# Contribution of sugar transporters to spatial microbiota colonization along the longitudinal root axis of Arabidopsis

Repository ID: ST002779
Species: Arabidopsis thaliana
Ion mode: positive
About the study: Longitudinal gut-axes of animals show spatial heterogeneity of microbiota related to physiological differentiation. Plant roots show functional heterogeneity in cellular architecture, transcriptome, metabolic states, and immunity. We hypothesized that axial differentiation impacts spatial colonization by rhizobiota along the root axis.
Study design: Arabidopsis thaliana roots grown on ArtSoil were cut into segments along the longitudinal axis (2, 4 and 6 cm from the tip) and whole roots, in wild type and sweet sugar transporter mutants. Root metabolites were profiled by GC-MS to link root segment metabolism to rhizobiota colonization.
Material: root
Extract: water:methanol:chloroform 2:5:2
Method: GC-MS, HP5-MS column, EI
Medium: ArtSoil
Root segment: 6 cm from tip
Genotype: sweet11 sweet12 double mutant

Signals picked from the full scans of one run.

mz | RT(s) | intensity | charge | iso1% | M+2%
82.1 | 938 | 4.7e3 | - | - | -
87.0 | 938 | 4.5e3 | - | - | -
216.1 | 938 | 4.1e3 | - | - | -
110.1 | 938 | 2.9e3 | - | - | -
141.0 | 938 | 2.8e3 | - | - | -
168.1 | 938 | 2.1e3 | - | - | -
229.1 | 938 | 1.8e4 | - | - | -
171.1 | 938 | 1.7e4 | - | - | -
257.2 | 938 | 1.7e4 | 1 | 26 | 19
271.2 | 938 | 1.4e4 | - | - | -
84.1 | 938 | 1.4e4 | - | - | -
105.0 | 938 | 1.4e4 | - | - | -
111.1 | 938 | 1.4e4 | - | - | -
89.0 | 938 | 1.2e4 | - | - | -
299.2 | 938 | 1.1e4 | 1 | 32 | 9
109.1 | 938 | 1.1e4 | - | - | -
99.1 | 938 | 1.0e4 | - | - | -
215.1 | 938 | 1.0e4 | - | - | -
227.1 | 938 | 9.9e3 | 1 | 20 | -
213.1 | 938 | 7.4e3 | 1 | 25 | -
157.0 | 938 | 7.2e3 | - | - | -
241.1 | 938 | 7.1e3 | - | - | -
283.2 | 938 | 6.8e3 | 1 | 27 | -
93.0 | 938 | 6.6e3 | - | - | -
107.0 | 938 | 6.5e3 | - | - | -
199.1 | 938 | 6.4e3 | - | - | -
121.0 | 938 | 5.8e3 | - | - | -
154.1 | 938 | 5.1e3 | - | - | -
86.1 | 938 | 4.9e3 | - | - | -
327.2 | 938 | 4.8e3 | - | - | -
272.1 | 938 | 4.7e3 | - | - | -
125.1 | 938 | 4.5e3 | - | - | -
68.1 | 938 | 4.1e3 | - | - | -
172.0 | 938 | 4.1e3 | - | - | -
311.2 | 938 | 4.1e3 | - | - | -
123.1 | 938 | 3.9e3 | - | - | -
331.1 | 938 | 3.9e3 | - | - | -
155.0 | 938 | 3.9e3 | - | - | -
113.0 | 938 | 3.5e3 | - | - | -
182.1 | 938 | 3.3e3 | - | - | -
